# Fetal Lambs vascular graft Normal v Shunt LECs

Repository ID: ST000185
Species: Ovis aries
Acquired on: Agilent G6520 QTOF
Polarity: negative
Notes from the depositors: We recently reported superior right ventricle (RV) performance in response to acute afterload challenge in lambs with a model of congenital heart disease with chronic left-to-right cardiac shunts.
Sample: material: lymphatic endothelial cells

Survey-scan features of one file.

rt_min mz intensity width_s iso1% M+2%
6.15 183.963 1.6e3 39 - -
6.15 1177.985 1.5e3 12 - -
6.15 378.062 1.4e3 20 - -
6.17 793.342 5.2e3 31 - -
6.17 883.247 5.1e3 29 - -
6.17 824.303 5.0e3 32 - -
6.17 971.169 4.5e3 32 - -
6.17 764.356 4.0e3 32 - -
6.17 767.352 3.7e3 31 - -
6.17 682.424 3.7e3 29 - -
6.17 940.201 3.6e3 31 - -
6.17 942.196 3.4e3 30 - -
6.17 1118.038 3.2e3 29 - -
6.17 681.427 1.9e3 25 - -
6.17 217.078 1.7e3 11 - -
6.17 450.628 1.7e3 22 - -
6.17 588.514 1.5e3 7 - -
6.17 136.877 1.5e3 21 - -
6.19 786.497 1.5e3 9 - -
6.19 242.073 1.4e3 13 - -
6.20 187.039 2.8e3 30 - -
6.22 795.426 5.7e3 16 - -
6.22 649.526 5.5e3 16 - -
6.22 388.711 5.1e3 16 - -
6.22 880.021 4.7e3 16 24 -
6.22 735.467 4.6e3 16 - -
6.22 244.965 2.5e3 16 - -
6.22 1150.160 2.4e3 16 - -
6.22 290.849 2.2e3 6 - -
6.22 361.865 1.9e3 16 - -
6.22 417.819 1.7e3 16 - -
6.24 648.527 4.9e3 16 - -
6.24 1148.165 4.4e3 16 - -
6.24 797.420 3.5e3 16 - -
6.24 1115.203 3.1e3 14 - -
6.24 181.966 3.0e3 75 - -
6.24 787.470 2.3e3 16 - -
6.24 194.877 2.2e3 48 - -
6.24 267.071 2.0e3 16 - -
6.24 438.851 1.8e3 6 - -
6.24 967.817 1.6e3 6 97 -
6.24 1186.148 1.4e3 16 - -
6.24 276.947 1.4e3 16 - -
6.25 765.444 5.0e3 16 - -
6.25 825.400 4.6e3 16 - -
6.25 1000.272 4.3e3 16 - -
6.25 382.720 4.0e3 18 - -
6.25 1057.241 3.9e3 16 - -
6.25 908.349 3.4e3 16 - -
6.25 768.438 2.8e3 16 62 -
6.25 646.533 2.2e3 5 - -
6.25 243.958 2.0e3 6 - -
6.25 996.299 2.0e3 5 - -
6.25 59.014 1.8e3 16 - -
6.25 742.455 1.8e3 16 - -
6.25 1011.020 1.7e3 5 - -
6.25 786.587 1.5e3 16 - -
6.27 882.360 5.4e3 16 88 85
6.27 96.922 5.0e3 16 - -
6.27 647.529 4.3e3 16 - -
6.27 650.525 4.2e3 16 - -
6.27 791.458 4.0e3 16 - -
6.27 682.498 3.7e3 16 - -
6.27 942.315 3.6e3 16 - -
6.27 1084.230 3.6e3 14 - -
6.27 248.972 2.9e3 6 - -
6.27 1024.266 2.9e3 17 - -
6.27 858.373 2.6e3 16 - -
6.27 827.400 2.6e3 16 - -
6.27 675.512 2.4e3 16 - -
6.27 414.809 2.3e3 14 - -
6.27 136.872 2.0e3 17 - -
6.27 1172.157 1.8e3 9 - -
6.27 332.750 1.7e3 16 - -
6.27 612.722 1.6e3 16 - -
6.27 496.809 1.5e3 6 - -
6.27 626.537 1.5e3 16 - -
6.27 908.494 1.4e3 5 - -
6.27 605.998 1.4e3 16 - -
6.29 240.969 5.6e3 16 - -
6.29 822.409 4.1e3 16 - -
6.29 614.556 2.5e3 20 - -
6.29 1034.246 2.2e3 16 - -
6.29 885.447 2.0e3 6 - -
6.29 944.307 1.9e3 10 - -
6.29 684.494 1.5e3 16 - -
6.29 134.875 1.5e3 16 - -
6.29 302.990 1.5e3 16 - -
6.29 964.319 1.4e3 14 - -
6.30 740.457 4.4e3 16 - -
6.30 1087.212 4.3e3 17 - -
6.30 1058.233 4.1e3 16 87 -
6.30 508.623 3.5e3 16 - -
6.30 940.317 3.4e3 16 - -
6.30 205.016 2.4e3 50 - -
6.30 1055.250 2.4e3 15 - -
6.30 1175.156 2.1e3 16 - -
6.30 494.811 2.0e3 16 - -
6.30 762.443 1.9e3 15 - -
6.30 359.865 1.8e3 16 - -
6.30 450.664 1.8e3 16 - -
6.30 1068.224 1.4e3 16 - -
6.30 400.794 1.4e3 10 - -
6.35 914.333 5.3e3 16 - -
6.35 1032.246 4.7e3 16 - -
6.35 969.299 4.5e3 16 - -
6.35 941.318 3.8e3 16 - -
6.35 1027.259 3.4e3 16 - -
6.35 763.447 3.3e3 16 - -
6.35 621.546 2.9e3 16 - -
6.35 943.315 2.9e3 16 - -
6.35 436.853 2.7e3 16 - -
6.35 883.445 2.7e3 16 - -
6.35 904.513 2.5e3 16 - -
6.35 217.081 2.4e3 11 - -
6.35 282.252 2.1e3 16 - -
6.35 1092.202 1.9e3 16 - -
6.35 902.516 1.8e3 16 - -
6.35 568.578 1.8e3 15 - -
6.35 242.079 1.6e3 13 - -
6.35 130.041 1.6e3 12 - -
6.35 1138.340 1.5e3 16 - -
6.35 1121.190 1.5e3 13 - -
6.35 292.071 1.4e3 16 - -
6.37 856.374 5.1e3 16 33 -
6.37 677.506 4.9e3 16 - -
6.37 764.444 4.1e3 16 - -
6.37 826.397 3.7e3 16 - -
6.37 1001.275 3.6e3 16 - -
6.37 880.365 3.1e3 16 - -
6.37 1060.231 2.6e3 16 - -
6.37 651.523 2.5e3 16 - -
6.37 589.569 2.1e3 16 - -
6.37 788.448 1.7e3 7 - -
6.37 1086.879 1.4e3 15 - -
6.37 556.758 1.4e3 7 - -
6.39 939.324 2.7e3 15 - -
6.39 821.420 2.4e3 6 - -
6.39 217.005 2.4e3 7 - -
6.39 1176.160 2.2e3 6 - -
6.39 1173.166 1.9e3 16 - -
6.39 591.565 1.9e3 16 - -
6.39 588.572 1.6e3 13 - -
6.40 766.442 5.0e3 16 75 -
6.40 974.289 4.0e3 16 30 -
6.40 624.539 3.9e3 16 - -
6.40 1147.166 3.6e3 16 - -
6.40 1031.249 2.8e3 16 - -
6.40 881.446 2.8e3 5 - -
6.40 915.334 2.1e3 16 - -
6.40 652.521 1.7e3 16 - -
6.40 320.932 1.5e3 7 - -
6.40 260.979 1.4e3 6 - -
6.42 154.062 5.5e3 17 - -
6.42 823.404 5.3e3 16 - -
6.42 1144.176 5.2e3 16 77 -
6.42 1143.178 2.6e3 14 - -
6.42 996.295 2.3e3 7 - -
6.42 707.484 2.2e3 15 - -
6.42 1149.160 2.2e3 16 - -
6.42 217.085 1.9e3 5 - -
6.42 1091.205 1.8e3 16 - -
6.42 390.710 1.7e3 16 - -
6.42 769.439 1.6e3 7 - -
6.42 1087.541 1.5e3 16 - -
6.42 730.634 1.4e3 5 - -
6.44 127.051 3.8e3 16 - -
6.44 1117.197 3.6e3 16 81 -
6.44 248.973 3.3e3 6 - -
6.44 1056.241 3.1e3 16 - -
6.44 997.284 3.0e3 16 - -
6.44 646.532 2.9e3 10 - -
6.44 916.331 2.7e3 16 - -
6.44 706.488 1.9e3 16 - -
6.44 552.767 1.9e3 16 - -
6.44 1016.985 1.6e3 16 - -
6.44 820.409 1.4e3 5 - -
6.44 1178.146 1.4e3 16 - -
6.45 172.831 5.6e3 22 - -
6.45 151.055 5.3e3 15 - -
6.45 168.836 4.4e3 17 - -
6.45 679.503 4.1e3 16 - -
6.45 174.828 2.2e3 20 - -
6.45 886.352 2.1e3 16 - -
6.45 708.482 2.0e3 16 65 -
6.45 976.287 1.9e3 16 - -
6.45 388.825 1.5e3 16 - -
6.52 914.109 5.6e3 6 40 -
6.52 856.166 5.3e3 6 38 -
6.52 881.146 5.2e3 6 - -
6.52 971.056 5.0e3 6 - -
6.52 884.140 4.5e3 6 74 -
6.52 127.023 4.3e3 5 - -
6.52 1117.909 3.3e3 6 - -
6.52 939.093 3.1e3 6 - -
6.52 789.279 2.9e3 6 - -
6.52 217.032 2.7e3 5 - -
6.52 614.407 2.5e3 5 - -
6.52 1172.875 2.1e3 6 - -
6.52 267.010 2.1e3 5 - -
6.52 1107.256 1.5e3 5 - -
6.54 648.371 5.4e3 5 - -
6.54 96.901 4.9e3 5 - -
6.54 382.628 4.7e3 5 - -
6.54 913.111 4.6e3 6 - -
6.54 647.374 4.5e3 5 - -
6.54 248.914 4.3e3 5 - -
6.54 508.500 4.2e3 5 - -
6.54 1089.936 4.2e3 6 49 -
6.54 966.072 3.9e3 6 - -
6.54 1083.962 3.7e3 6 93 -
6.54 1055.980 3.4e3 6 - -
6.54 1113.935 2.8e3 5 - -
6.54 802.216 2.3e3 5 - -
6.54 885.228 2.2e3 5 - -
6.54 436.745 2.1e3 5 - -
6.54 938.096 2.1e3 6 - -
6.54 390.614 1.7e3 4 - -
6.54 684.330 1.7e3 5 - -
6.54 322.779 1.6e3 4 - -
6.54 1124.597 1.5e3 5 - -
6.54 1136.067 1.5e3 6 - -
6.54 1105.927 1.4e3 6 - -
6.54 1087.281 1.4e3 5 - -
6.54 1126.569 1.4e3 6 - -
6.54 359.777 1.4e3 5 - -
6.55 202.974 5.6e3 5 - -
6.55 825.198 4.9e3 5 - -
6.55 909.123 3.4e3 6 - -
6.55 274.727 3.3e3 5 - -
6.55 827.195 2.7e3 5 58 35
6.55 1054.989 2.6e3 6 - -
6.55 1060.971 2.3e3 6 - -
6.55 589.426 2.0e3 4 - -
6.55 976.048 2.0e3 6 - -
6.55 1176.861 2.0e3 5 - -
6.55 554.630 1.8e3 5 - -
6.55 260.917 1.8e3 5 - -
6.55 848.189 1.7e3 6 - -
6.55 1066.625 1.7e3 6 - -
6.55 1082.983 1.6e3 6 - -
6.55 626.383 1.5e3 5 - -
6.55 908.273 1.5e3 6 - -
6.55 1125.911 1.4e3 6 - -
6.57 850.179 5.0e3 6 - -
6.57 1147.881 4.5e3 5 - -
6.57 999.032 4.4e3 6 - -
6.57 624.388 4.4e3 5 - -
6.57 682.332 4.3e3 5 - -
6.57 941.089 4.1e3 6 83 -
6.57 1001.025 3.7e3 6 84 61
6.57 1142.896 3.4e3 6 - -
6.57 880.152 3.2e3 6 - -
6.57 651.365 3.2e3 5 46 -
6.57 1024.013 3.0e3 6 55 -
6.57 181.924 2.7e3 5 - -
6.57 675.349 2.6e3 5 - -
6.57 904.292 2.5e3 6 - -
6.57 1174.866 2.3e3 6 - -
6.57 450.556 2.2e3 5 - -
6.57 788.245 1.9e3 6 - -
6.57 964.086 1.6e3 6 - -
6.57 592.419 1.6e3 5 - -
6.57 320.858 1.4e3 29 - -
6.57 556.622 1.4e3 5 - -
6.59 823.204 5.5e3 6 - -
6.59 911.115 5.3e3 6 - -
6.59 969.061 5.2e3 6 - -
6.59 1056.978 4.2e3 6 - -
6.59 1058.973 4.2e3 6 - -
6.59 1088.939 3.6e3 6 - -
6.59 1114.932 3.5e3 6 - -
6.59 1141.910 3.3e3 6 - -
6.59 858.163 2.4e3 6 - -
6.59 672.354 1.4e3 5 - -
6.59 1171.881 1.4e3 6 - -
6.62 187.025 2.3e3 6 - -
6.65 192.067 4.0e3 95 - -
6.65 880.021 2.1e3 44 - -
6.65 201.113 1.7e3 133 - -
6.65 318.938 1.6e3 23 - -
6.65 1082.297 1.4e3 11 - -
6.67 866.005 2.1e3 35 - -
6.67 390.709 1.7e3 21 - -
6.69 1055.257 1.8e3 5 - -
6.69 201.029 1.8e3 38 - -
6.69 1068.222 1.4e3 61 - -
6.70 966.308 5.3e3 145 - -
6.70 240.970 2.1e3 41 - -
6.70 1083.260 1.4e3 11 - -
6.72 96.922 5.4e3 218 - -
6.72 218.925 1.5e3 14 - -
6.72 730.629 1.5e3 13 - -
6.72 1142.320 1.5e3 11 - -
6.72 652.524 1.4e3 15 - -
6.74 1061.235 2.2e3 12 - -
6.75 390.714 1.5e3 7 - -
6.77 589.567 2.2e3 13 - -
6.77 311.169 2.0e3 10 - -
6.77 1025.272 1.7e3 34 - -
6.79 906.486 1.8e3 13 - -
6.79 357.839 1.4e3 119 - -
6.80 438.849 1.6e3 12 - -
6.80 474.830 1.5e3 9 - -
6.80 388.827 1.4e3 20 - -
6.82 388.712 5.4e3 217 - -
6.82 1031.978 3.0e3 90 - -
6.82 1024.264 3.0e3 37 - -
6.82 210.959 2.3e3 70 - -
6.82 311.173 1.8e3 6 - -
6.82 866.998 1.7e3 42 - -
6.82 788.444 1.7e3 14 - -
6.82 733.468 1.6e3 6 - -
6.84 821.411 2.5e3 7 - -
6.84 390.826 1.6e3 118 - -
6.84 786.591 1.6e3 24 - -
6.84 799.416 1.5e3 49 - -
6.84 1083.244 1.5e3 11 - -
6.84 1140.294 1.5e3 13 - -
6.85 1173.170 2.4e3 52 - -
6.85 1054.261 1.6e3 17 - -
6.85 1106.867 1.6e3 68 - -
6.87 880.367 3.9e3 53 - -
6.87 1027.260 3.7e3 165 - -
6.87 996.292 2.2e3 18 - -
6.87 879.399 2.0e3 4 - -
6.87 790.583 1.4e3 25 - -
6.89 968.998 2.1e3 79 - -
6.89 996.301 2.1e3 12 - -
6.89 496.809 1.8e3 18 - -
6.89 968.814 1.5e3 25 - -
6.89 1126.849 1.4e3 99 - -
6.90 1056.245 3.4e3 147 - -
6.90 1011.022 2.6e3 71 - -
6.90 325.185 2.3e3 196 - -
6.90 978.978 1.8e3 219 - -
6.90 1112.240 1.5e3 50 - -
6.90 276.948 1.5e3 19 - -
6.92 769.439 1.9e3 109 - -
6.92 1172.165 1.5e3 20 - -
6.94 217.083 2.1e3 49 - -
6.94 848.394 1.8e3 30 - -
6.94 684.496 1.6e3 60 - -
6.94 964.319 1.5e3 26 - -
6.94 672.514 1.4e3 89 - -
6.94 1125.527 1.4e3 97 - -
6.95 998.283 4.3e3 158 - -
6.95 1175.156 2.5e3 66 - -
6.95 788.441 2.0e3 44 - -
6.95 1177.146 1.7e3 15 - -
6.97 675.513 2.6e3 50 - -
6.97 967.818 1.6e3 23 - -
6.97 280.943 1.4e3 20 - -
6.99 1086.878 1.6e3 41 - -
6.99 1105.546 1.5e3 82 - -
7.00 885.355 3.3e3 67 - -
7.00 252.901 2.3e3 10 - -
7.00 256.897 2.1e3 72 - -
7.00 591.567 2.0e3 108 - -
7.00 190.909 1.8e3 40 - -
7.02 1055.255 2.4e3 24 - -
7.02 291.200 2.1e3 147 - -
7.02 1008.010 1.7e3 220 - -
7.04 252.903 2.3e3 133 - -
7.04 762.448 1.8e3 112 - -
7.05 1142.185 3.6e3 24 - -
7.05 187.036 2.5e3 16 - -
7.05 879.400 1.9e3 8 - -
7.05 906.488 1.9e3 8 - -
7.05 388.828 1.4e3 23 - -
7.07 382.720 4.4e3 217 - -
7.07 730.635 1.8e3 29 - -
7.09 254.900 2.7e3 103 - -
7.09 332.750 2.2e3 103 - -
7.09 305.218 2.2e3 42 - -
7.09 276.946 1.7e3 6 - -
7.09 1178.148 1.5e3 39 71 -
7.10 450.663 2.0e3 61 - -
7.10 1004.264 1.5e3 40 - -
7.10 1124.189 1.4e3 22 - -
7.12 967.304 3.5e3 80 - -
7.12 588.572 1.5e3 192 - -
7.14 1066.224 1.5e3 55 - -
7.14 156.878 1.4e3 21 - -
7.15 997.289 3.0e3 96 - -
7.15 996.289 2.2e3 22 - -
7.15 1054.270 1.7e3 20 - -
7.17 279.233 5.7e3 195 23 -
7.17 121.043 2.8e3 71 - -
7.17 188.912 2.3e3 49 - -
7.17 652.521 1.9e3 136 41 -
7.17 137.039 1.7e3 88 - -
7.17 1036.047 1.5e3 67 - -
7.19 143.107 1.6e3 179 - -
7.19 1087.541 1.5e3 57 - -
7.22 282.252 2.3e3 149 - -
7.22 1144.847 1.5e3 48 - -
7.22 786.591 1.4e3 11 - -
7.24 885.444 2.2e3 81 - -
7.24 291.197 1.9e3 12 - -
